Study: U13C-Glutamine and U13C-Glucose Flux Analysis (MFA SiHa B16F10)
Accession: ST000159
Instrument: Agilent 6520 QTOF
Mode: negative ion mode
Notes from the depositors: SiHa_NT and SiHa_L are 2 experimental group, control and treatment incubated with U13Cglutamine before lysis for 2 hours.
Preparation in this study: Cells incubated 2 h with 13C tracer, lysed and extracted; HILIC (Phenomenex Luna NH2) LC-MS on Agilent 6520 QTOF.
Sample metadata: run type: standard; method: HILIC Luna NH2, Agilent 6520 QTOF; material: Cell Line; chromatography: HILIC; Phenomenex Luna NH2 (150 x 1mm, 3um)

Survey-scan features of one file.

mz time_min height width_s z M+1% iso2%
361.185 1.05 1.1e3 48 - - -
202.054 1.06 1.7e3 58 - - -
212.079 1.06 1.3e3 34 - - -
143.108 1.06 1.1e3 54 - - -
274.883 1.08 1.0e3 13 - - -
304.068 1.08 1.0e3 11 - - -
273.096 1.08 9.6e2 24 - - -
312.987 1.11 1.5e3 58 - - -
248.046 1.11 1.1e3 7 - - -
345.014 1.11 9.6e2 50 - - -
234.921 1.13 9.7e2 15 - - -
353.142 1.15 1.4e3 16 - - -
233.048 1.16 1.8e3 21 - - -
465.160 1.20 2.1e3 79 - - -
338.897 1.21 1.5e3 80 - - -
277.116 1.21 1.2e3 6 - - -
225.080 1.25 1.6e3 36 - - -
310.902 1.26 1.5e3 115 - - -
345.093 1.33 1.5e3 19 - - -
212.079 1.33 1.4e3 26 - - -
353.137 1.33 1.4e3 11 - - -
234.080 1.41 1.1e3 34 - - -
276.100 1.41 1.1e3 15 - - -
357.996 1.43 9.6e2 30 - - -
413.109 1.46 9.6e2 15 - - -
120.032 1.51 1.2e3 14 - - -
345.012 1.51 1.0e3 19 - - -
233.049 1.53 1.7e3 12 - - -
120.036 1.53 1.3e3 47 - - -
297.029 1.56 1.8e3 56 - - -
290.062 1.56 1.5e3 11 - - -
274.053 1.56 1.4e3 64 - - -
442.138 1.56 1.4e3 18 - - -
599.233 1.61 1.7e3 92 - - -
409.240 1.65 1.6e3 54 - - -
406.160 1.66 2.0e3 87 - - -
290.059 1.66 1.6e3 9 - - -
212.078 1.68 1.3e3 9 - - -
351.096 1.68 1.0e3 15 - - -
290.064 1.70 1.5e3 16 - - -
353.141 1.70 1.4e3 18 - - -
262.071 1.70 1.4e3 10 - - -
367.243 1.71 2.1e3 58 - - -
443.130 1.71 1.8e3 86 - - -
210.932 1.71 1.3e3 52 - - -
600.236 1.71 1.1e3 27 - - -
262.076 1.71 9.7e2 16 - - -
286.103 1.73 1.4e3 11 - - -
967.998 1.73 1.2e3 16 - - -
393.289 1.73 1.1e3 19 - - -
727.994 1.73 9.7e2 59 - - -
157.123 1.75 1.5e3 31 - - -
225.080 1.75 1.4e3 37 - - -
272.101 1.78 2.2e3 5 - - -
276.102 1.80 1.4e3 8 - - -
248.046 1.80 1.1e3 38 - - -
351.102 1.81 1.2e3 12 - - -
353.138 1.83 1.7e3 4 - - -
377.187 1.85 2.3e3 15 - - -
277.121 1.85 2.0e3 22 - - -
475.287 1.85 1.4e3 4 - - -
202.054 1.86 1.9e3 10 - - -
320.161 1.86 1.4e3 6 - - -
261.127 1.86 1.4e3 16 - - -
490.282 1.86 1.1e3 7 - - -
263.105 1.88 1.5e3 44 - - -
220.066 1.88 1.4e3 22 - - -
463.267 1.88 1.3e3 26 - - -
388.137 1.88 1.2e3 27 - - -
362.180 1.88 1.0e3 25 - - -
233.051 1.90 2.0e3 14 - - -
347.096 1.90 1.5e3 18 - - -
331.103 1.90 1.5e3 14 - - -
409.207 1.90 1.4e3 5 - - -
234.082 1.90 1.2e3 23 - - -
341.034 1.90 1.0e3 13 - - -
643.364 1.90 1.0e3 15 - - -
286.913 1.91 2.5e3 23 - - -
473.285 1.91 2.0e3 8 - - -
420.229 1.91 1.4e3 21 - - -
250.077 1.91 1.2e3 31 - - -
389.213 1.91 1.2e3 13 - - -
306.152 1.91 9.9e2 15 - - -
326.029 1.91 9.8e2 6 - - -
448.261 1.93 1.7e3 30 - - -
353.144 1.93 1.7e3 9 - - -
263.108 1.93 1.5e3 21 - - -
195.039 1.93 1.4e3 25 - - -
699.387 1.93 1.4e3 34 1 58 57
503.297 1.93 1.3e3 9 - - -
447.263 1.93 1.3e3 19 - - -
289.122 1.93 1.3e3 19 - - -
329.098 1.93 1.2e3 22 - - -
291.108 1.95 2.3e3 6 - - -
202.056 1.95 1.7e3 18 - - -
288.070 1.95 1.6e3 33 - - -
430.251 1.95 1.1e3 18 - - -
361.192 1.96 2.2e3 35 - - -
304.066 1.96 2.0e3 35 - - -
220.068 1.96 1.2e3 23 - - -
234.925 1.96 1.1e3 18 - - -
393.158 1.96 1.1e3 14 - - -
192.074 1.98 2.5e3 11 - - -
327.022 1.98 2.0e3 17 - - -
491.294 1.98 1.3e3 21 - - -
248.050 1.98 1.2e3 28 - - -
489.293 2.00 1.8e3 31 - - -
389.125 2.00 1.5e3 11 - - -
233.927 2.00 1.4e3 17 - - -
210.937 2.00 1.2e3 7 - - -
477.281 2.00 1.1e3 14 - - -
211.075 2.01 1.7e3 10 - - -
404.230 2.01 1.5e3 26 - - -
196.996 2.01 1.5e3 68 - - -
405.214 2.01 1.4e3 10 - - -
476.287 2.01 1.1e3 35 - - -
430.246 2.01 1.0e3 14 - - -
276.093 2.03 1.4e3 8 - - -
461.286 2.03 1.3e3 18 - - -
288.912 2.03 1.2e3 20 - - -
490.285 2.03 1.0e3 19 - - -
339.037 2.05 1.7e3 26 - - -
487.291 2.05 1.4e3 31 - - -
389.120 2.05 1.4e3 13 - - -
494.288 2.05 1.1e3 11 - - -
446.263 2.05 1.1e3 24 - - -
330.998 2.05 1.1e3 20 - - -
306.063 2.05 1.0e3 24 - - -
473.292 2.06 1.8e3 14 - - -
259.115 2.06 1.0e3 27 - - -
319.148 2.08 1.2e3 13 - - -
250.075 2.11 1.1e3 9 - - -
473.288 2.13 1.6e3 23 - - -
459.297 2.13 1.3e3 9 - - -
643.367 2.13 9.6e2 19 - - -
359.111 2.13 9.5e2 15 - - -
304.170 2.18 1.4e3 33 - - -
246.941 2.18 1.1e3 21 - - -
195.034 2.18 1.1e3 10 - - -
417.263 2.18 9.7e2 13 - - -
416.270 2.20 2.3e3 38 - - -
475.301 2.20 1.8e3 17 - - -
433.268 2.21 1.0e3 10 - - -
607.382 2.23 1.8e3 33 1 34 -
232.065 2.23 1.1e3 21 - - -
494.296 2.23 1.0e3 13 - - -
411.111 2.26 1.9e3 14 - - -
261.128 2.26 1.7e3 41 - - -
489.301 2.28 1.1e3 10 - - -
367.242 2.28 1.1e3 15 - - -
459.304 2.28 9.6e2 4 - - -
242.177 2.30 2.5e3 20 - - -
299.116 2.30 9.6e2 11 - - -
375.134 2.31 2.3e3 6 - - -
283.083 2.31 1.7e3 12 - - -
116.963 2.31 1.2e3 43 - - -
409.232 2.31 1.0e3 7 - - -
123.013 2.33 1.6e3 17 - - -
120.038 2.33 1.2e3 12 - - -
241.068 2.33 1.1e3 7 - - -
160.043 2.33 1.1e3 22 - - -
308.297 2.35 1.2e3 14 - - -
208.935 2.35 9.6e2 12 - - -
367.238 2.36 1.5e3 9 - - -
205.162 2.36 1.2e3 20 - - -
356.333 2.38 1.7e3 12 1 28 -
396.347 2.40 1.3e3 8 - - -
402.318 2.40 1.2e3 22 - - -
157.124 2.41 2.5e3 37 - - -
793.310 2.41 2.0e3 20 - - -
585.343 2.41 1.5e3 41 1 44 -
329.287 2.43 2.0e3 12 - - -
401.327 2.43 2.0e3 13 - - -
205.159 2.43 1.8e3 15 - - -
150.936 2.43 1.6e3 27 - - -
403.310 2.45 1.3e3 20 - - -
687.578 2.46 2.5e3 13 1 56 26
715.595 2.46 2.4e3 15 1 65 50
611.355 2.46 2.1e3 13 1 53 -
761.577 2.46 1.5e3 9 1 57 -
553.192 2.46 1.3e3 13 - - -
673.251 2.46 1.1e3 20 - - -
533.391 2.48 2.5e3 9 1 49 -
359.118 2.48 2.3e3 16 1 35 -
451.164 2.48 1.2e3 15 1 35 45
704.589 2.48 1.1e3 20 - - -
479.175 2.50 2.3e3 14 1 46 -
473.384 2.50 2.2e3 10 - - -
91.023 2.50 1.6e3 13 - - -
433.138 2.50 1.1e3 14 - - -
299.050 2.50 1.1e3 7 - - -
345.283 2.51 2.5e3 20 - - -
224.028 2.51 2.0e3 13 - - -
940.003 2.51 2.0e3 16 - - -
149.010 2.51 1.9e3 9 - - -
303.075 2.51 1.8e3 10 - - -
681.534 2.51 1.7e3 12 - - -
794.309 2.51 1.4e3 18 - - -
137.935 2.51 1.2e3 11 - - -
143.107 2.51 1.0e3 27 - - -
